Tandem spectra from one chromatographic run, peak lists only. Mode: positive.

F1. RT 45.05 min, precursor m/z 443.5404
MZ, Intensity
210.117, 66
261.019, 100
262.055, 3
271.148, 14
274.898, 16
275.834, 17
311.305, 34
316.085, 41
330.157, 29
332.053, 4
337.022, 16
351.102, 94
351.773, 29
352.211, 20
374.242, 42
374.805, 21
383.242, 25
384.086, 69
385.148, 15
396.417, 2
399.274, 24
404.303, 3
405.366, 16
406.262, 23
424.460, 38
425.304, 46
434.301, 5
435.211, 19

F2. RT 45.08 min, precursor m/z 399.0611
MZ, Intensity
222.180, 2
225.148, 4
226.034, 6
233.006, 3
240.031, 78
241.112, 15
250.007, 7
251.010, 8
252.075, 7
253.054, 2
266.063, 9
267.006, 2
268.062, 100
269.068, 33
295.742, 3
296.079, 81
297.117, 44
299.148, 5
314.112, 60
315.085, 9
316.023, 5
345.210, 3
368.134, 3
368.715, 3
369.195, 55
369.340, 5
370.233, 25
381.273, 2

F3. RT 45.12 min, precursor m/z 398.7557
MZ, Intensity
216.991, 1
222.148, 2
222.929, 3
224.116, 1
226.054, 3
240.039, 35
241.107, 5
242.055, 2
250.163, 12
253.054, 3
268.062, 100
269.085, 19
270.149, 6
283.181, 8
285.026, 8
296.092, 58
297.133, 14
307.148, 8
314.103, 66
315.137, 9
354.023, 2
368.242, 11
369.175, 30
370.138, 8
371.086, 1

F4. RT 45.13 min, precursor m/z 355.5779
MZ, Intensity
339.169, 100

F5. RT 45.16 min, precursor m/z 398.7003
MZ, Intensity
208.117, 4
212.961, 4
225.037, 7
233.027, 3
234.054, 2
235.082, 1
236.117, 6
239.117, 6
240.048, 53
241.073, 6
241.929, 2
249.973, 7
251.986, 6
266.023, 2
267.009, 5
268.060, 100
269.066, 27
285.033, 8
286.107, 14
296.090, 68
297.176, 15
314.121, 74
315.096, 7
368.091, 2
368.337, 4
369.204, 48
370.295, 8

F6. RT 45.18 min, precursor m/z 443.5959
MZ, Intensity
226.992, 49
261.224, 100
279.211, 60
320.054, 39
332.073, 2
351.148, 36
356.116, 39
387.211, 60
399.211, 71
402.244, 48
415.182, 68
425.085, 31
426.396, 18
435.335, 23
435.773, 38

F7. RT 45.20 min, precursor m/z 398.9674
MZ, Intensity
222.083, 5
224.833, 1
233.052, 3
240.036, 30
240.997, 4
241.193, 3
242.022, 3
250.018, 15
252.037, 7
267.070, 12
268.058, 70
268.286, 2
269.015, 2
284.055, 3
285.023, 4
296.079, 100
297.059, 24
314.147, 58
315.129, 10
369.179, 58
370.157, 18

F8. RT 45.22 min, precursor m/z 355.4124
MZ, Intensity
272.085, 100
332.148, 94

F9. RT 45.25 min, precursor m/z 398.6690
MZ, Intensity
208.054, 7
222.117, 4
224.117, 13
240.061, 50
241.128, 14
249.086, 5
250.118, 29
252.116, 9
253.085, 3
266.023, 7
267.054, 9
268.061, 100
269.061, 29
270.085, 2
286.014, 5
296.054, 58
296.252, 11
296.998, 9
297.204, 2
314.089, 61
315.054, 23
361.242, 2
362.805, 4
369.130, 58
369.425, 9

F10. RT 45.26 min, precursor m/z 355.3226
MZ, Intensity
271.050, 100
272.033, 9
309.159, 26
337.085, 30

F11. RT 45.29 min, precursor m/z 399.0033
MZ, Intensity
207.991, 3
211.054, 4
222.179, 3
223.930, 8
225.146, 1
225.928, 4
233.022, 9
239.117, 15
240.017, 49
240.253, 11
241.085, 8
267.011, 20
268.036, 85
269.097, 21
285.002, 3
287.079, 30
296.075, 100
297.033, 35
299.117, 6
314.116, 85
314.260, 6
315.147, 23
316.087, 9
341.241, 3
368.179, 14
369.194, 28
370.188, 21

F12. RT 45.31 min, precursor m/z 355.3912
MZ, Intensity
233.958, 22
234.897, 28
270.893, 4
280.199, 2
313.242, 25
331.209, 100

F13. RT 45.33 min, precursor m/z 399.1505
MZ, Intensity
221.957, 3
223.991, 6
232.054, 9
232.979, 12
234.210, 10
240.016, 55
241.079, 10
241.992, 12
247.304, 10
250.106, 12
267.137, 10
268.031, 68
269.039, 38
270.096, 25
286.023, 22
287.075, 55
296.103, 89
297.043, 9
299.104, 12
314.152, 47
315.210, 8
342.273, 5
356.209, 1
368.241, 8
369.184, 100
370.069, 3

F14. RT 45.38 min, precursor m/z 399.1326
MZ, Intensity
222.180, 6
232.954, 12
240.019, 72
241.045, 11
250.147, 2
259.117, 18
265.992, 9
266.898, 6
267.191, 2
268.035, 100
269.037, 45
277.958, 2
287.040, 64
287.963, 15
292.177, 2
296.134, 81
297.078, 16
299.095, 18
314.188, 25
315.140, 14
316.023, 7
368.118, 11
369.221, 71
369.443, 13
370.174, 14
371.336, 8
380.398, 8

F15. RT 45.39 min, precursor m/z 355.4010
MZ, Intensity
226.929, 19
337.194, 100

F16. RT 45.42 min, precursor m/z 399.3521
MZ, Intensity
200.116, 15
233.986, 3
239.972, 44
241.117, 32
245.116, 11
250.053, 7
268.069, 21
268.982, 48
287.062, 91
296.139, 60
296.320, 29
297.116, 51
299.201, 36
311.254, 38
314.101, 100
321.148, 20
355.210, 14
369.102, 31
370.194, 24
380.397, 10
381.243, 48

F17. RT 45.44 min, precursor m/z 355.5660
MZ, Intensity
218.835, 14
310.304, 24
311.179, 100
325.242, 26
339.336, 73

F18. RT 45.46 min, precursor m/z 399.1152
MZ, Intensity
224.054, 3
227.053, 5
232.893, 14
239.968, 43
241.063, 1
249.897, 4
259.929, 8
267.085, 6
268.114, 88
269.046, 34
270.055, 9
278.024, 16
285.149, 5
286.086, 17
287.078, 14
296.071, 100
297.090, 23
298.054, 8
299.234, 9
314.142, 96
315.098, 17
333.180, 10
351.210, 13
368.180, 9
369.197, 43
370.118, 5
380.337, 6

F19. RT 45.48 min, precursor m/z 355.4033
MZ, Intensity
336.118, 28
337.149, 100

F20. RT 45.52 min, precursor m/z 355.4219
MZ, Intensity
333.150, 100

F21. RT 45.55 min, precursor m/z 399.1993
MZ, Intensity
217.054, 17
224.023, 16
232.985, 41
233.927, 3
238.867, 31
240.051, 52
240.997, 9
253.086, 9
267.116, 12
268.059, 98
269.108, 11
270.867, 11
271.991, 8
273.145, 3
284.178, 4
285.086, 7
287.117, 6
287.989, 2
296.054, 100
296.311, 7
297.139, 18
299.054, 14
299.359, 2
311.220, 21
314.052, 42
368.151, 20
369.192, 55
381.273, 5

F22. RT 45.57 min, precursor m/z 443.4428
MZ, Intensity
239.112, 4
261.234, 100
262.180, 19
271.086, 31
298.992, 27
302.115, 11
307.211, 75
324.710, 11
342.150, 16
343.240, 12
363.054, 12
375.273, 19
382.305, 25
383.211, 76
397.398, 11
399.338, 11
400.336, 67
404.306, 40
405.151, 32
425.425, 4
426.273, 21
435.308, 39

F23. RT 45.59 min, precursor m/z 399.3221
MZ, Intensity
239.268, 2
240.064, 66
241.023, 12
250.005, 9
250.992, 28
266.023, 19
268.089, 100
268.219, 9
269.104, 48
269.989, 5
285.147, 13
296.109, 90
297.115, 15
299.130, 49
311.117, 19
314.106, 64
315.086, 17
315.353, 6
369.101, 27
369.418, 4
370.118, 15
380.118, 10
380.402, 12

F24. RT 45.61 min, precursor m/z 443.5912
MZ, Intensity
261.084, 80
262.092, 17
275.179, 31
285.086, 26
316.991, 19
342.991, 25
351.242, 100
382.429, 24
387.081, 2
399.273, 19
400.492, 26
405.461, 14
408.273, 37
435.773, 28

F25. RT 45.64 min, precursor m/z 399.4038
MZ, Intensity
232.992, 34
240.055, 22
240.987, 67
243.273, 22
250.143, 3
251.104, 47
267.114, 50
268.101, 78
269.030, 90
296.109, 93
297.179, 24
299.136, 70
311.317, 100
314.023, 42
315.211, 54
369.272, 67
370.176, 54
371.109, 72

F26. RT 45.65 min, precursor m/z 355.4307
MZ, Intensity
216.208, 9
216.927, 9
257.023, 100
286.835, 20
331.308, 66

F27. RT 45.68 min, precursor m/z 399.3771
MZ, Intensity
205.115, 2
222.148, 7
233.055, 3
240.051, 43
240.992, 13
249.996, 18
250.200, 8
264.960, 4
267.018, 20
268.040, 100
269.067, 19
275.273, 15
276.180, 8
285.099, 7
296.047, 88
297.072, 13
299.106, 10
307.180, 5
309.304, 6
311.148, 8
314.133, 52
315.067, 3
337.211, 6
363.148, 5
369.168, 39
370.103, 14
370.377, 2
371.118, 2

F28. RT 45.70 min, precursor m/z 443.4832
MZ, Intensity
218.054, 3
261.087, 100
341.179, 3
351.148, 13
375.085, 2
385.334, 4
426.242, 8

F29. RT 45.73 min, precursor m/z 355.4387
MZ, Intensity
218.742, 100
286.773, 100

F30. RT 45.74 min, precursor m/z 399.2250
MZ, Intensity
216.991, 2
222.085, 3
224.145, 2
232.992, 15
240.042, 54
241.093, 21
250.095, 7
251.054, 11
268.091, 100
268.900, 3
269.149, 9
280.054, 7
287.304, 5
296.101, 90
297.071, 9
297.266, 2
299.224, 20
314.130, 80
338.336, 5
340.992, 5
368.086, 22
369.164, 39
380.236, 2

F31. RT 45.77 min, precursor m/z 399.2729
MZ, Intensity
217.146, 4
222.023, 6
227.055, 8
232.975, 8
236.961, 14
240.079, 91
240.958, 3
250.086, 13
268.053, 100
268.997, 61
285.086, 17
287.086, 15
296.044, 95
296.990, 17
298.023, 7
299.126, 41
314.082, 39
315.182, 74
316.148, 11
327.177, 3
332.180, 3
369.146, 70
370.135, 42

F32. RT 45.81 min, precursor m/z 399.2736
MZ, Intensity
217.097, 30
222.209, 4
240.065, 51
240.257, 5
241.029, 27
251.148, 14
267.024, 10
268.079, 67
269.112, 16
278.177, 2
285.054, 13
296.095, 100
297.060, 9
299.158, 22
311.212, 10
313.023, 9
314.124, 70
339.773, 11
343.148, 7
363.303, 3
368.180, 21
368.963, 12
369.233, 28
370.148, 23
370.308, 4
371.304, 10
381.272, 11
382.305, 24

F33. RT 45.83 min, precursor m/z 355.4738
MZ, Intensity
245.180, 24
331.180, 79
337.178, 100
337.324, 35

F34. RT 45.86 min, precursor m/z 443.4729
MZ, Intensity
259.211, 9
261.111, 100
261.233, 21
262.060, 11
319.805, 1
382.429, 1
383.243, 4
406.241, 2
425.273, 7
435.211, 14

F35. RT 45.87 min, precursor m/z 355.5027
MZ, Intensity
220.992, 65
283.085, 88
317.274, 100

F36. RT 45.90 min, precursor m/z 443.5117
MZ, Intensity
215.055, 20
258.960, 11
261.092, 100
262.023, 32
262.282, 4
270.146, 5
277.205, 3
300.180, 29
317.117, 14
384.243, 15
385.180, 29
399.367, 24
405.430, 16

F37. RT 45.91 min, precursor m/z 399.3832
MZ, Intensity
204.991, 4
216.961, 12
222.117, 4
227.116, 5
229.147, 3
232.969, 18
240.028, 25
240.912, 34
267.998, 37
268.231, 10
269.078, 36
276.179, 4
284.205, 5
285.086, 6
287.086, 12
290.117, 10
293.246, 5
296.120, 100
297.116, 6
299.169, 18
311.302, 13
314.103, 50
314.268, 11
315.239, 10
316.210, 8
331.836, 6
369.229, 30
371.179, 6

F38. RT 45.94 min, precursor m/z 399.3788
MZ, Intensity
202.959, 8
217.061, 100
221.086, 16
239.211, 26
240.081, 59
241.085, 7
250.241, 8
250.994, 31
268.066, 92
269.057, 17
275.116, 28
293.185, 11
296.170, 37
297.108, 31
299.032, 22
299.201, 8
309.242, 17
311.304, 27
314.040, 35
314.169, 12
315.101, 38
345.211, 21
363.336, 29
366.336, 12
369.203, 49
370.149, 20
380.242, 12
380.961, 17

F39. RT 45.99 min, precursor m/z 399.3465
MZ, Intensity
217.029, 47
217.187, 14
233.054, 5
239.054, 18
240.029, 48
241.080, 24
250.148, 13
252.961, 8
257.147, 13
267.117, 4
268.090, 57
269.141, 27
273.147, 9
278.991, 8
296.100, 100
297.147, 9
298.055, 21
299.081, 11
299.340, 13
313.993, 81
314.221, 22
327.273, 11
341.210, 9
368.117, 10
369.281, 17
370.224, 7
371.150, 30
381.336, 21

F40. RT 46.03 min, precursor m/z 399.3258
MZ, Intensity
217.063, 39
222.009, 9
222.171, 3
232.947, 9
240.025, 25
241.024, 5
250.208, 2
251.180, 20
268.030, 69
269.023, 12
275.173, 24
279.085, 7
287.055, 9
293.054, 4
296.146, 100
297.179, 22
299.054, 7
310.211, 6
311.289, 11
314.189, 62
327.210, 3
364.242, 8
366.273, 9
368.228, 16
369.229, 45
370.270, 15
380.302, 9
382.398, 7

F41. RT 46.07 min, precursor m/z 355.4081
MZ, Intensity
287.117, 100
319.333, 17

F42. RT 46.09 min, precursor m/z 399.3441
MZ, Intensity
206.086, 9
217.063, 44
218.086, 12
221.992, 9
233.086, 7
240.098, 40
241.107, 9
251.023, 7
252.112, 6
257.117, 5
266.118, 5
268.072, 100
269.003, 16
272.961, 5
276.118, 13
286.022, 5
287.051, 17
296.061, 61
296.296, 10
299.199, 8
311.186, 10
314.081, 84
315.074, 8
339.966, 7
341.181, 5
369.173, 50
370.171, 24
380.204, 13

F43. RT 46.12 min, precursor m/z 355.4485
MZ, Intensity
339.272, 100

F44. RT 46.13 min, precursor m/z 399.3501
MZ, Intensity
208.057, 16
217.068, 47
222.141, 22
223.023, 12
232.978, 8
241.114, 10
252.117, 7
267.013, 11
268.058, 84
269.029, 22
272.179, 9
274.996, 19
275.201, 8
277.117, 13
296.126, 100
297.094, 13
298.242, 10
299.151, 6
311.211, 12
314.135, 45
315.012, 11
316.204, 14
341.110, 7
369.132, 52
370.176, 27
371.211, 8
380.286, 10
381.277, 22

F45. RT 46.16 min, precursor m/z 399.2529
MZ, Intensity
209.023, 6
217.096, 45
224.086, 15
233.099, 27
240.062, 100
241.211, 11
249.972, 10
251.971, 12
257.180, 27
267.003, 15
268.005, 90
269.054, 16
270.093, 21
275.180, 7
278.148, 6
285.055, 8
293.181, 7
296.119, 49
296.266, 13
299.166, 33
314.140, 73
315.155, 17
316.151, 5
355.305, 7
368.957, 14
369.186, 42
370.128, 8
380.398, 7

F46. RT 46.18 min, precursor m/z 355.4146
MZ, Intensity
205.021, 16
226.893, 11
274.207, 19
286.023, 49
286.929, 24
295.211, 100
310.211, 54

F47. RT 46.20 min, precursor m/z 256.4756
MZ, Intensity
214.273, 100

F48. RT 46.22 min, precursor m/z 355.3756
MZ, Intensity
215.023, 100
244.927, 34
258.117, 30
286.951, 8
339.087, 30

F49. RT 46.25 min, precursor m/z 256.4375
MZ, Intensity
220.205, 7
236.179, 100

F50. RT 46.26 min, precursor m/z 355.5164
MZ, Intensity
219.992, 15
245.118, 100
338.305, 34

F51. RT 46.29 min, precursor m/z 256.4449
MZ, Intensity
200.273, 100

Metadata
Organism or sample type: Salinispora
Acquired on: amaZon X
Preparation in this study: Crude extracts of Salinispora cultures analysed by LC-MS/MS in positive mode on an amaZon X ion-trap instrument.
Material: crude extract of culture
Method: positive mode, amaZon X ion trap
Project: Salinispora species from Brazil
